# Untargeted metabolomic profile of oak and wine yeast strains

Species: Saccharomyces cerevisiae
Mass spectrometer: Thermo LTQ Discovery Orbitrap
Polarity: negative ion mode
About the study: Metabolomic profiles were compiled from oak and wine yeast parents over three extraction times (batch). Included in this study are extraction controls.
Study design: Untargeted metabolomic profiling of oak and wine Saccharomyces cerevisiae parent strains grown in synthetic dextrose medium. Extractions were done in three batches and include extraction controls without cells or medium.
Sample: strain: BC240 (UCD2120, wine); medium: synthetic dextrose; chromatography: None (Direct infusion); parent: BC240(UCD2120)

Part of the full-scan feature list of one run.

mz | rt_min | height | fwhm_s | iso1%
219.950 | 0.06 | 3.3e4 | 2 | -
262.992 | 0.06 | 3.1e4 | 2 | -
96.960 | 0.07 | 3.6e6 | 2 | -
395.248 | 0.07 | 1.4e5 | 3 | -
381.232 | 0.07 | 1.2e5 | 6 | -
139.008 | 0.07 | 7.4e4 | 3 | -
307.195 | 0.08 | 1.5e6 | 6 | 13
293.180 | 0.08 | 9.1e5 | 8 | -
337.206 | 0.08 | 2.0e5 | 9 | -
178.964 | 0.08 | 1.9e5 | 3 | -
125.025 | 0.08 | 1.1e5 | 2 | -
367.216 | 0.08 | 9.3e4 | 6 | -
118.943 | 0.08 | 8.5e4 | 2 | -
238.901 | 0.08 | 6.1e4 | 2 | -
265.012 | 0.08 | 5.5e4 | 11 | -
321.211 | 0.08 | 5.4e4 | 5 | -
295.175 | 0.08 | 4.9e4 | 5 | -
145.032 | 0.08 | 3.7e4 | 4 | -
354.153 | 0.08 | 3.2e4 | 3 | -
111.009 | 0.09 | 4.2e5 | 3 | -
216.919 | 0.09 | 3.6e5 | 8 | -
379.069 | 0.09 | 2.8e5 | 2 | 18
393.085 | 0.09 | 1.7e5 | 2 | -
285.010 | 0.09 | 1.4e5 | 3 | -
299.006 | 0.09 | 1.2e5 | 3 | -
265.996 | 0.09 | 8.8e4 | 4 | -
418.956 | 0.09 | 6.5e4 | 2 | -
205.053 | 0.09 | 4.3e4 | 4 | -
202.904 | 0.09 | 3.7e4 | 2 | -
289.034 | 0.09 | 3.5e4 | 4 | -
279.164 | 0.10 | 6.7e5 | 7 | -
294.038 | 0.10 | 8.9e4 | 5 | -
174.938 | 0.10 | 8.4e4 | 8 | -
374.816 | 0.10 | 8.0e4 | 4 | -
309.175 | 0.10 | 7.6e4 | 4 | -
174.947 | 0.10 | 6.5e4 | 4 | -
425.258 | 0.10 | 5.0e4 | 8 | -
218.914 | 0.10 | 4.7e4 | 6 | -
190.964 | 0.10 | 4.5e4 | 4 | -
297.153 | 0.10 | 4.2e4 | 8 | -
187.025 | 0.10 | 4.1e4 | 2 | -
680.215 | 0.10 | 4.1e4 | 2 | -
378.972 | 0.10 | 3.8e4 | 3 | -
259.023 | 0.10 | 2.3e5 | 9 | -
294.183 | 0.10 | 1.5e5 | 7 | -
323.190 | 0.10 | 1.3e5 | 8 | -
479.069 | 0.10 | 9.5e4 | 6 | -
254.904 | 0.10 | 5.6e4 | 5 | -
156.927 | 0.10 | 5.2e4 | 6 | -
399.756 | 0.10 | 3.6e4 | 3 | -
176.937 | 0.10 | 3.0e4 | 4 | -
96.970 | 0.11 | 1.0e6 | 8 | -
338.989 | 0.11 | 2.9e5 | 7 | -
336.859 | 0.11 | 2.4e5 | 4 | -
325.185 | 0.11 | 1.9e5 | 8 | 20
314.877 | 0.11 | 1.8e5 | 4 | -
272.089 | 0.11 | 8.2e4 | 9 | -
81.954 | 0.11 | 7.6e4 | 6 | -
472.782 | 0.11 | 7.5e4 | 5 | -
309.191 | 0.11 | 5.6e4 | 6 | -
266.959 | 0.11 | 5.3e4 | 4 | -
216.910 | 0.12 | 2.5e6 | 6 | -
98.956 | 0.12 | 9.1e5 | 6 | -
352.834 | 0.12 | 4.7e5 | 5 | -
265.148 | 0.12 | 4.7e5 | 8 | 14
218.906 | 0.12 | 2.1e5 | 6 | -
450.801 | 0.12 | 8.3e4 | 4 | -
354.830 | 0.12 | 6.4e4 | 5 | -
292.896 | 0.12 | 6.1e4 | 2 | -
565.049 | 0.12 | 3.7e4 | 4 | -
79.958 | 0.13 | 2.4e6 | 6 | -
330.851 | 0.13 | 3.0e5 | 4 | -
114.057 | 0.13 | 8.0e4 | 7 | -
227.141 | 0.13 | 5.9e4 | 12 | -
217.909 | 0.13 | 4.3e4 | 6 | -
175.092 | 0.13 | 3.0e4 | 3 | -
194.928 | 0.14 | 6.1e6 | 4 | -
255.233 | 0.14 | 9.8e5 | 8 | 14
196.924 | 0.14 | 4.4e5 | 4 | -
98.965 | 0.14 | 1.7e5 | 5 | -
116.072 | 0.14 | 9.3e4 | 6 | -
466.774 | 0.14 | 8.6e4 | 3 | -
196.932 | 0.14 | 7.3e4 | 4 | -
171.140 | 0.14 | 5.3e4 | 8 | -
233.883 | 0.14 | 5.2e4 | 7 | -
269.249 | 0.14 | 4.7e4 | 7 | -
782.905 | 0.14 | 4.6e4 | 4 | -
428.819 | 0.14 | 3.6e4 | 3 | -
66.086 | 0.14 | 2.3e4 | 13 | -
96.960 | 0.15 | 1.8e7 | 6 | -
227.202 | 0.15 | 4.7e5 | 7 | 13
101.025 | 0.15 | 3.8e5 | 13 | -
495.043 | 0.15 | 1.5e5 | 8 | -
488.756 | 0.15 | 1.2e5 | 5 | -
299.260 | 0.15 | 1.0e5 | 8 | -
195.927 | 0.15 | 8.4e4 | 3 | -
271.228 | 0.15 | 8.4e4 | 7 | -
253.218 | 0.15 | 7.3e4 | 5 | -
356.990 | 0.15 | 6.5e4 | 5 | -
241.218 | 0.15 | 5.0e4 | 4 | -
326.980 | 0.15 | 3.8e4 | 4 | -
143.109 | 0.15 | 2.3e4 | 2 | -
368.807 | 0.15 | 4.2e5 | 5 | -
78.959 | 0.15 | 3.4e5 | 9 | -
311.169 | 0.15 | 1.4e5 | 9 | 18
234.883 | 0.15 | 1.3e5 | 5 | -
339.200 | 0.15 | 9.1e4 | 7 | -
143.047 | 0.15 | 7.8e4 | 10 | -
195.724 | 0.15 | 5.7e4 | 3 | -
241.012 | 0.15 | 5.1e4 | 6 | -
269.213 | 0.15 | 3.0e4 | 5 | -
232.884 | 0.16 | 3.6e6 | 6 | -
404.045 | 0.16 | 2.1e5 | 6 | -
234.879 | 0.16 | 2.0e5 | 6 | -
97.960 | 0.16 | 1.2e5 | 6 | -
370.804 | 0.16 | 9.6e4 | 3 | -
130.088 | 0.16 | 9.5e4 | 6 | -
504.730 | 0.16 | 8.7e4 | 5 | -
206.937 | 0.16 | 7.3e4 | 9 | -
282.252 | 0.16 | 5.1e4 | 13 | -
297.244 | 0.16 | 4.9e4 | 9 | -
490.753 | 0.16 | 3.6e4 | 3 | -
194.937 | 0.17 | 1.1e6 | 7 | -
131.083 | 0.17 | 7.1e5 | 13 | -
272.056 | 0.17 | 4.4e5 | 4 | -
71.014 | 0.17 | 2.8e5 | 12 | -
314.980 | 0.17 | 2.2e5 | 8 | -
244.014 | 0.17 | 6.8e4 | 7 | -
171.007 | 0.17 | 5.3e4 | 8 | -
243.030 | 0.17 | 5.3e4 | 7 | -
199.171 | 0.17 | 4.7e4 | 6 | -
184.986 | 0.17 | 4.5e4 | 5 | -
138.981 | 0.17 | 4.3e4 | 7 | -
277.024 | 0.18 | 1.1e6 | 5 | 7
306.077 | 0.18 | 3.6e5 | 9 | -
270.840 | 0.18 | 2.4e5 | 5 | -
254.866 | 0.18 | 2.0e5 | 10 | -
224.948 | 0.18 | 1.2e5 | 9 | -
281.970 | 0.18 | 8.9e4 | 7 | -
452.900 | 0.18 | 5.5e4 | 6 | -
187.025 | 0.18 | 5.1e4 | 3 | -
272.838 | 0.18 | 3.9e4 | 3 | -
244.023 | 0.18 | 3.5e4 | 4 | -
428.745 | 0.18 | 3.4e4 | 4 | -
111.009 | 0.19 | 3.9e5 | 4 | -
393.085 | 0.19 | 2.1e5 | 3 | -
85.030 | 0.19 | 1.4e5 | 12 | -
125.025 | 0.19 | 1.3e5 | 4 | -
406.764 | 0.19 | 1.2e5 | 4 | -
390.790 | 0.19 | 1.0e5 | 5 | -
88.041 | 0.19 | 9.8e4 | 6 | -
303.952 | 0.19 | 9.4e4 | 6 | -
310.012 | 0.19 | 9.1e4 | 10 | -
229.012 | 0.19 | 7.8e4 | 10 | -
254.875 | 0.19 | 7.1e4 | 23 | -
378.073 | 0.19 | 7.1e4 | 5 | -
363.111 | 0.19 | 6.1e4 | 4 | -
383.115 | 0.19 | 4.7e4 | 11 | -
392.089 | 0.19 | 4.5e4 | 2 | -
115.004 | 0.19 | 4.0e4 | 8 | -
380.073 | 0.19 | 3.7e4 | 2 | -
347.968 | 0.19 | 3.4e4 | 4 | -
146.046 | 0.19 | 2.2e6 | 5 | 4
232.893 | 0.19 | 4.7e5 | 9 | -
277.033 | 0.19 | 4.4e5 | 5 | -
450.903 | 0.19 | 2.2e5 | 6 | -
321.064 | 0.19 | 1.6e5 | 3 | -
292.822 | 0.19 | 1.3e5 | 7 | -
434.930 | 0.19 | 1.3e5 | 9 | -
335.080 | 0.19 | 1.2e5 | 3 | -
270.849 | 0.19 | 7.2e4 | 10 | -
95.014 | 0.19 | 6.7e4 | 11 | -
272.066 | 0.19 | 6.6e4 | 6 | -
265.021 | 0.19 | 3.8e4 | 7 | -
408.760 | 0.19 | 3.4e4 | 3 | -
102.056 | 0.20 | 5.2e5 | 10 | -
132.031 | 0.20 | 4.1e5 | 4 | -
128.036 | 0.20 | 3.6e5 | 9 | -
326.110 | 0.20 | 1.7e5 | 4 | -
319.926 | 0.20 | 1.2e5 | 7 | -
555.155 | 0.20 | 1.1e5 | 2 | -
280.986 | 0.20 | 9.7e4 | 5 | -
87.009 | 0.20 | 8.6e4 | 10 | -
188.057 | 0.20 | 7.4e4 | 4 | -
554.158 | 0.20 | 5.7e4 | 2 | -
472.885 | 0.20 | 5.5e4 | 6 | -
357.881 | 0.20 | 5.0e4 | 5 | -
328.059 | 0.20 | 4.6e4 | 6 | -
357.077 | 0.20 | 3.3e4 | 4 | -
196.761 | 0.20 | 2.2e4 | 2 | -
366.109 | 0.21 | 6.6e5 | 4 | -
246.067 | 0.21 | 1.0e5 | 5 | -
398.942 | 0.21 | 1.0e5 | 6 | -
194.947 | 0.21 | 9.4e4 | 9 | -
157.032 | 0.21 | 9.1e4 | 4 | -
115.041 | 0.21 | 9.0e4 | 11 | -
306.088 | 0.21 | 8.6e4 | 5 | -
382.968 | 0.21 | 7.1e4 | 6 | -
205.053 | 0.21 | 6.2e4 | 6 | -
180.922 | 0.21 | 5.2e4 | 12 | -
